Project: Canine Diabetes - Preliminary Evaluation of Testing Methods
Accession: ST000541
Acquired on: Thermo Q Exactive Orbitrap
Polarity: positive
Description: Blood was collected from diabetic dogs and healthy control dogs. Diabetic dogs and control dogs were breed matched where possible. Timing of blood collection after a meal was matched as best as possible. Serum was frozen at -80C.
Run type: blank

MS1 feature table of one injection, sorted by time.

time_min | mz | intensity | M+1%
0.71 | 134.045 | 2.1e5 | -
0.71 | 203.052 | 1.8e5 | -
0.71 | 217.959 | 1.5e5 | -
0.71 | 174.984 | 1.1e5 | -
0.71 | 198.000 | 1.1e5 | -
0.71 | 96.044 | 1.0e5 | -
0.71 | 177.134 | 9.4e4 | -
0.71 | 184.969 | 9.0e4 | -
0.71 | 106.086 | 1.9e5 | -
0.72 | 120.065 | 1.2e5 | -
0.73 | 138.055 | 8.2e4 | -
0.73 | 124.040 | 1.7e5 | -
0.73 | 203.033 | 1.5e5 | -
0.73 | 188.128 | 8.9e4 | -
0.73 | 202.143 | 8.1e4 | -
0.73 | 271.226 | 7.5e4 | -
0.73 | 146.081 | 7.3e4 | -
0.73 | 160.096 | 1.1e5 | -
0.74 | 172.956 | 2.2e5 | -
0.74 | 149.940 | 1.7e5 | -
0.74 | 131.930 | 1.3e5 | -
0.74 | 154.990 | 1.2e5 | -
0.74 | 142.977 | 7.5e4 | -
0.74 | 174.953 | 7.4e4 | -
0.74 | 110.020 | 1.7e5 | -
0.74 | 131.974 | 1.5e5 | -
0.74 | 97.514 | 8.3e4 | -
0.74 | 190.143 | 6.9e4 | -
0.75 | 148.060 | 1.9e5 | -
0.75 | 99.512 | 1.8e5 | -
0.75 | 122.060 | 1.7e5 | -
0.75 | 187.096 | 8.1e4 | -
0.75 | 188.164 | 6.9e4 | -
0.75 | 99.014 | 6.7e4 | -
0.75 | 121.072 | 3.9e5 | -
0.75 | 120.077 | 3.0e5 | -
0.75 | 144.992 | 2.5e5 | -
0.75 | 100.029 | 1.4e5 | -
0.75 | 204.029 | 9.4e4 | -
0.75 | 186.018 | 7.0e4 | -
0.76 | 174.149 | 7.6e4 | -
0.76 | 176.103 | 9.2e4 | -
0.77 | 150.112 | 8.5e4 | -
0.77 | 107.031 | 8.0e4 | -
0.78 | 177.007 | 2.2e5 | -
0.78 | 95.523 | 1.8e5 | -
0.78 | 104.528 | 1.6e5 | -
0.78 | 192.979 | 1.3e5 | -
0.78 | 164.128 | 1.1e5 | -
0.78 | 75.044 | 7.6e4 | -
0.78 | 90.091 | 1.1e5 | -
0.78 | 110.060 | 1.1e5 | -
0.79 | 97.968 | 7.2e4 | -
0.80 | 134.117 | 7.3e4 | -
0.80 | 107.950 | 6.9e4 | -
0.81 | 113.032 | 1.2e5 | -
0.82 | 104.107 | 2.2e5 | -
0.82 | 142.962 | 1.2e5 | -
0.83 | 140.962 | 9.6e4 | -
0.84 | 200.995 | 3.5e5 | -
0.84 | 160.972 | 1.3e5 | -
0.87 | 112.062 | 6.9e4 | -
0.88 | 142.962 | 1.2e5 | -
0.91 | 90.091 | 7.3e4 | -
0.91 | 125.023 | 1.4e5 | -
0.91 | 163.940 | 9.2e4 | -
0.92 | 102.021 | 7.2e4 | -
0.93 | 138.055 | 7.0e4 | -
0.93 | 155.054 | 1.9e5 | -
0.93 | 142.962 | 1.1e5 | -
0.96 | 140.043 | 3.1e5 | -
0.98 | 142.962 | 1.1e5 | -
1.00 | 116.082 | 9.2e4 | -
1.02 | 155.974 | 1.0e5 | -
1.02 | 126.027 | 2.0e5 | -
1.07 | 80.049 | 1.1e5 | -
1.09 | 142.962 | 1.1e5 | -
1.12 | 79.520 | 1.3e5 | -
1.14 | 74.096 | 2.3e5 | -
1.15 | 177.054 | 9.0e4 | -
1.16 | 97.534 | 8.2e4 | -
1.20 | 115.028 | 1.2e5 | -
1.20 | 174.991 | 7.4e4 | -
1.22 | 158.972 | 6.9e4 | -
1.25 | 212.075 | 1.2e5 | -
1.26 | 82.537 | 1.7e5 | -
1.26 | 131.081 | 6.7e4 | -
1.26 | 137.987 | 1.3e5 | -
1.26 | 143.039 | 1.0e5 | -
1.26 | 173.030 | 7.7e4 | -
1.27 | 120.024 | 3.9e5 | -
1.27 | 145.035 | 2.0e5 | -
1.27 | 102.535 | 1.2e5 | -
1.29 | 141.978 | 1.4e5 | -
1.32 | 111.039 | 3.3e5 | -
1.32 | 142.962 | 1.1e5 | -
1.38 | 266.017 | 1.5e5 | -
1.38 | 173.491 | 1.1e5 | -
1.39 | 142.962 | 1.0e5 | -
1.41 | 140.981 | 8.5e4 | -
1.44 | 142.962 | 1.1e5 | -
1.45 | 107.070 | 1.8e5 | -
1.45 | 124.097 | 1.5e5 | -
1.47 | 142.961 | 1.1e5 | -
1.51 | 140.996 | 7.4e4 | -
1.56 | 299.257 | 9.5e4 | -
1.57 | 143.508 | 2.1e5 | -
1.57 | 194.030 | 2.8e5 | -
1.57 | 153.003 | 1.2e5 | -
1.58 | 129.054 | 3.5e5 | -
1.58 | 146.010 | 2.4e5 | -
1.58 | 254.966 | 9.3e4 | -
1.58 | 188.040 | 8.2e4 | -
1.63 | 90.020 | 7.8e4 | -
1.63 | 79.520 | 1.3e5 | -
1.64 | 199.105 | 9.8e4 | -
1.66 | 142.962 | 1.1e5 | -
1.71 | 142.962 | 1.1e5 | -
1.72 | 89.071 | 1.5e5 | -
1.75 | 138.986 | 1.1e5 | -
1.77 | 142.962 | 1.1e5 | -
1.77 | 130.050 | 3.6e5 | -
1.88 | 142.962 | 1.0e5 | -
1.91 | 139.050 | 1.1e5 | -
1.98 | 142.962 | 1.1e5 | -
2.04 | 167.055 | 8.4e4 | -
2.05 | 181.010 | 6.6e4 | -
2.20 | 132.102 | 8.8e4 | -
2.24 | 101.023 | 9.0e4 | -
2.32 | 129.054 | 2.6e5 | -
2.39 | 129.054 | 2.8e5 | -
2.42 | 142.962 | 1.1e5 | -
2.45 | 129.054 | 2.5e5 | -
2.50 | 129.054 | 2.6e5 | -
2.52 | 132.102 | 9.9e4 | -
2.54 | 129.054 | 2.3e5 | -
2.56 | 129.054 | 2.4e5 | -
2.59 | 129.054 | 2.4e5 | -
2.60 | 142.962 | 9.8e4 | -
2.60 | 129.054 | 2.5e5 | -
2.69 | 152.947 | 1.1e5 | -
2.70 | 129.054 | 2.3e5 | -
2.70 | 142.962 | 9.1e4 | -
2.73 | 129.054 | 2.5e5 | -
2.75 | 129.054 | 2.3e5 | -
2.76 | 129.054 | 2.3e5 | -
2.77 | 142.962 | 9.6e4 | -
2.79 | 129.054 | 2.3e5 | -
2.82 | 129.054 | 2.4e5 | -
2.83 | 139.050 | 1.5e5 | -
2.87 | 129.054 | 2.4e5 | -
2.92 | 146.937 | 9.3e4 | -
2.93 | 129.054 | 2.4e5 | -
2.93 | 142.962 | 9.3e4 | -
3.01 | 79.520 | 1.4e5 | -
3.01 | 129.054 | 2.3e5 | -
3.09 | 142.962 | 9.7e4 | -
3.34 | 142.962 | 8.6e4 | -
3.41 | 135.945 | 2.6e5 | -
3.48 | 104.523 | 1.6e5 | -
3.48 | 93.015 | 1.3e5 | -
3.48 | 102.518 | 7.1e4 | -
3.54 | 142.962 | 9.3e4 | -
3.55 | 164.948 | 2.1e5 | -
3.60 | 88.525 | 1.2e5 | -
3.68 | 200.947 | 8.4e4 | -
3.69 | 153.956 | 1.5e5 | -
3.80 | 190.002 | 1.4e5 | -
3.94 | 285.278 | 1.6e5 | -
3.96 | 142.962 | 8.8e4 | -
3.97 | 130.016 | 7.7e4 | -
3.97 | 115.028 | 6.8e4 | -
4.02 | 115.970 | 8.0e4 | -
4.15 | 106.992 | 1.6e5 | -
4.17 | 152.997 | 2.1e5 | -
4.21 | 196.154 | 6.9e4 | -
4.22 | 151.096 | 2.6e5 | -
4.22 | 168.123 | 8.5e4 | -
4.24 | 142.962 | 8.6e4 | -
4.24 | 81.014 | 7.9e4 | -
4.31 | 125.002 | 2.2e5 | -
4.32 | 116.947 | 7.2e4 | -
4.32 | 142.962 | 7.7e4 | -
4.40 | 134.987 | 2.0e5 | -
4.60 | 97.008 | 1.5e5 | -
4.63 | 187.964 | 1.3e5 | -
4.63 | 132.998 | 8.5e4 | -
4.63 | 117.966 | 7.4e4 | -
4.63 | 79.520 | 1.3e5 | -
4.69 | 144.961 | 2.0e5 | -
4.80 | 99.003 | 3.0e5 | -
4.82 | 106.963 | 7.6e4 | -
4.84 | 142.962 | 7.9e4 | -
4.88 | 142.962 | 9.0e4 | -
4.96 | 98.984 | 3.8e5 | -
4.96 | 161.969 | 2.1e5 | -
4.97 | 118.963 | 7.6e4 | -
4.97 | 86.993 | 8.8e4 | -
4.98 | 194.943 | 7.1e4 | -
4.99 | 114.971 | 1.1e5 | -
